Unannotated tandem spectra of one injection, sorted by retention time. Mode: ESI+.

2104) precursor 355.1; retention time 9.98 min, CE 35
**TOP [above 50% of base peak]** 162.9

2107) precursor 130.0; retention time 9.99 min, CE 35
**TOP [above 50% of base peak]** 129.9
**HIGH [15-50%]** 83.8

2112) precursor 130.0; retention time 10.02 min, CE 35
**TOP [above 50% of base peak]** 129.8
**HIGH [15-50%]** 83.8

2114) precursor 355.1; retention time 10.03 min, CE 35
**TOP [above 50% of base peak]** 162.9

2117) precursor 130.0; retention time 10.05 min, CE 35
**TOP [above 50% of base peak]** 129.9
**HIGH [15-50%]** 83.8

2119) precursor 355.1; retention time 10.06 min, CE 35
**TOP [above 50% of base peak]** 163.0

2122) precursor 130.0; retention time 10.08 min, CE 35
**TOP [above 50% of base peak]** 129.9
**HIGH [15-50%]** 83.8
**LOW [below 4%]** 101.9

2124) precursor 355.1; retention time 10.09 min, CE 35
**TOP [above 50% of base peak]** 162.9

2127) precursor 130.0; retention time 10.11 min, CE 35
**TOP [above 50% of base peak]** 129.9
**HIGH [15-50%]** 83.8

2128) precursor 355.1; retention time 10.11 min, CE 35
**TOP [above 50% of base peak]** 162.9

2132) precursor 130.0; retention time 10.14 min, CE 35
**TOP [above 50% of base peak]** 129.9
**HIGH [15-50%]** 83.9

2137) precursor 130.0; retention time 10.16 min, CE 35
**TOP [above 50% of base peak]** 129.8
**HIGH [15-50%]** 83.9

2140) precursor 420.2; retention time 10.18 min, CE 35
**TOP [above 50% of base peak]** 294.9
**HIGH [15-50%]** 259.0,270.9
**MID [4-15%]** 133.0,145.0,163.0,205.2,217.0,241.0,253.1,276.9,384.9
**LOW [below 4%]** 175.0,187.0,270.3,288.1,403.0

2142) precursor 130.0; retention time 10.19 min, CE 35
**TOP [above 50% of base peak]** 129.9
**HIGH [15-50%]** 83.8

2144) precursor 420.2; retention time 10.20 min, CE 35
**TOP [above 50% of base peak]** 294.8
**HIGH [15-50%]** 258.9,271.0
**MID [4-15%]** 144.9,163.0,205.0,217.0,240.8,252.9,276.9,384.9,402.7
**LOW [below 4%]** 133.0,175.0,187.0,270.3,288.0

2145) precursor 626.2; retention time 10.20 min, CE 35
**TOP [above 50% of base peak]** 294.9,324.9
**HIGH [15-50%]** 446.7,456.9
**MID [4-15%]** 258.9,271.1,285.1,288.8,413.2,414.2,445.8,456.3,486.7,607.5,608.3
**LOW [below 4%]** 240.3,241.1

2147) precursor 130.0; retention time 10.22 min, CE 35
**TOP [above 50% of base peak]** 129.9
**HIGH [15-50%]** 83.8
**LOW [below 4%]** 101.9

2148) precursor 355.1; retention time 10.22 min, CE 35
**TOP [above 50% of base peak]** 162.9

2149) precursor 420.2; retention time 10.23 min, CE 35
**TOP [above 50% of base peak]** 294.9
**HIGH [15-50%]** 259.0,270.9
**MID [4-15%]** 133.0,145.0,163.0,205.0,216.9,240.9,252.9,277.0,385.0,402.8
**LOW [below 4%]** 187.1,235.1,288.0

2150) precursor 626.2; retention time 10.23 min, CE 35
**TOP [above 50% of base peak]** 294.9,325.0
**HIGH [15-50%]** 284.9,456.9
**MID [4-15%]** 241.1,258.9,271.1,288.9,413.2,414.2,446.1,446.9,456.1,486.8,607.3,608.2
**LOW [below 4%]** 420.9

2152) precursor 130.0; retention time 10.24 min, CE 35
**TOP [above 50% of base peak]** 129.9
**HIGH [15-50%]** 83.8

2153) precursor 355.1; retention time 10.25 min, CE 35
**TOP [above 50% of base peak]** 163.0

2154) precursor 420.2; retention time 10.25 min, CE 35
**TOP [above 50% of base peak]** 294.9
**HIGH [15-50%]** 258.9,270.8
**MID [4-15%]** 133.0,144.9,163.0,205.0,216.9,240.9,252.9,276.9,384.9,402.7
**LOW [below 4%]** 157.1,187.0,288.0

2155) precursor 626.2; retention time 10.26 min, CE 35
**TOP [above 50% of base peak]** 295.0,325.0
**HIGH [15-50%]** 285.0,446.7,457.0
**MID [4-15%]** 241.0,258.9,271.0,288.9,413.3,456.4,486.9,607.3,608.3
**LOW [below 4%]** 414.2,421.0,445.8

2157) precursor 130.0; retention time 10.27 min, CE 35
**TOP [above 50% of base peak]** 129.8
**HIGH [15-50%]** 83.8

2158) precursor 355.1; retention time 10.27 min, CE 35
**TOP [above 50% of base peak]** 162.9

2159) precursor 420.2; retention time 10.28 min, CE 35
**TOP [above 50% of base peak]** 294.9
**HIGH [15-50%]** 258.8,270.8
**MID [4-15%]** 132.9,145.0,163.0,187.1,205.0,216.9,222.9,241.0,252.8,276.9,288.1,294.3,384.8
**LOW [below 4%]** 235.1

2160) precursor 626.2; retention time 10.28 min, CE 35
**TOP [above 50% of base peak]** 295.0,324.9
**HIGH [15-50%]** 285.0,446.6,456.8
**MID [4-15%]** 258.9,271.0,288.9,413.2,414.3,486.8,608.3
**LOW [below 4%]** 241.1,420.7,445.6,607.4

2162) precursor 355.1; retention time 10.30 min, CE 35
**TOP [above 50% of base peak]** 162.9

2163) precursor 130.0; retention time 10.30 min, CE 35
**TOP [above 50% of base peak]** 129.9
**HIGH [15-50%]** 83.8

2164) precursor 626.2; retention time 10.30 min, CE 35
**TOP [above 50% of base peak]** 295.0,324.9
**HIGH [15-50%]** 285.0,446.6,456.9
**MID [4-15%]** 259.0,270.9,288.9,413.2,445.7,456.3,486.9,607.5,608.3
**LOW [below 4%]** 241.0,414.3,486.3

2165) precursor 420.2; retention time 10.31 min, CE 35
**TOP [above 50% of base peak]** 294.8
**HIGH [15-50%]** 259.0,270.9
**MID [4-15%]** 132.9,144.9,162.9,205.1,217.0,241.0,252.9,258.3,276.8,287.9,384.8,402.9
**LOW [below 4%]** 187.0,222.9,235.1

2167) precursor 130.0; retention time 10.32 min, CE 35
**TOP [above 50% of base peak]** 129.8
**HIGH [15-50%]** 83.8
**LOW [below 4%]** 101.9

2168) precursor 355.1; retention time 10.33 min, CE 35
**TOP [above 50% of base peak]** 162.9

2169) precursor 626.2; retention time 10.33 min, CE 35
**TOP [above 50% of base peak]** 295.0,325.0
**HIGH [15-50%]** 285.0,324.4,446.6,456.9,486.8
**MID [4-15%]** 240.9,259.0,271.0,288.9,413.2,414.2,420.7,445.9,456.3,607.4,608.3
**LOW [below 4%]** 222.9,486.1

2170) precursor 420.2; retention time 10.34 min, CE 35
**TOP [above 50% of base peak]** 294.8
**HIGH [15-50%]** 258.9,271.0
**MID [4-15%]** 132.9,144.9,162.9,205.0,216.9,241.0,253.0,270.3,277.0,384.8,402.8
**LOW [below 4%]** 187.0,240.4,258.2,288.1

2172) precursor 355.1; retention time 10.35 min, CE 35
**TOP [above 50% of base peak]** 162.9

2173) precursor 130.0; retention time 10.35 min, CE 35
**TOP [above 50% of base peak]** 129.8
**HIGH [15-50%]** 83.8

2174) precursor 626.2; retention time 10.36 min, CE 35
**TOP [above 50% of base peak]** 295.0,324.8
**HIGH [15-50%]** 284.9,446.6,456.7,486.7
**MID [4-15%]** 240.8,258.9,270.9,289.0,413.2,414.2,445.8,607.3,608.2
**LOW [below 4%]** 420.8

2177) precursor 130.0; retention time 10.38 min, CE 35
**TOP [above 50% of base peak]** 129.9
**HIGH [15-50%]** 83.8

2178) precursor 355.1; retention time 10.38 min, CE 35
**TOP [above 50% of base peak]** 162.9

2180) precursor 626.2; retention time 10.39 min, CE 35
**TOP [above 50% of base peak]** 284.9,295.0,324.9
**HIGH [15-50%]** 413.2,446.1,446.8,456.7,486.6,608.4
**MID [4-15%]** 258.9,271.0,289.1,414.2,607.2
**LOW [below 4%]** 240.9,381.1,445.0,593.3

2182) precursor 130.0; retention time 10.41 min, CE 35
**TOP [above 50% of base peak]** 129.9
**HIGH [15-50%]** 83.8

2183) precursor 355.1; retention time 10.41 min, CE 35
**TOP [above 50% of base peak]** 162.9

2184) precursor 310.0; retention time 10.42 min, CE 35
**TOP [above 50% of base peak]** 281.9,309.9
**HIGH [15-50%]** 244.0,245.9,267.9
**MID [4-15%]** 114.0,201.9,203.9,247.0,264.3,292.1
**LOW [below 4%]** 300.6

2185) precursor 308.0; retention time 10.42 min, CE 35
**TOP [above 50% of base peak]** 243.9,279.9,307.9
**HIGH [15-50%]** 265.8
**MID [4-15%]** 178.9,201.9,208.0,209.1,245.0,290.1,291.0
**LOW [below 4%]** 262.9,280.9

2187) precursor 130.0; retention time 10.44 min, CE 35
**TOP [above 50% of base peak]** 129.9
**HIGH [15-50%]** 83.8

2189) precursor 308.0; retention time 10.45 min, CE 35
**TOP [above 50% of base peak]** 243.9,279.9,307.9
**HIGH [15-50%]** 265.8
**MID [4-15%]** 179.0,201.8,207.9,245.0,255.2,290.0,291.1
**LOW [below 4%]** 208.9,263.0,273.2

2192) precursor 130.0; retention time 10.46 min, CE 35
**TOP [above 50% of base peak]** 129.8
**HIGH [15-50%]** 83.8

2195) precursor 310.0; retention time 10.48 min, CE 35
**TOP [above 50% of base peak]** 281.9,309.9
**HIGH [15-50%]** 243.9,245.8,268.0,292.0
**MID [4-15%]** 114.0,201.9,203.7,247.1,264.3
**LOW [below 4%]** 147.8,208.1

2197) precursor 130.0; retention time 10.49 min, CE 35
**TOP [above 50% of base peak]** 129.9
**HIGH [15-50%]** 83.8

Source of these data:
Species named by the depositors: Solanum lycopersicum
MS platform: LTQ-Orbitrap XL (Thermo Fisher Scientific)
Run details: dev stage: stage 4 fruit; isolate: KTP001; tissue: fruit; organism: Solanum lycopersicum
Study: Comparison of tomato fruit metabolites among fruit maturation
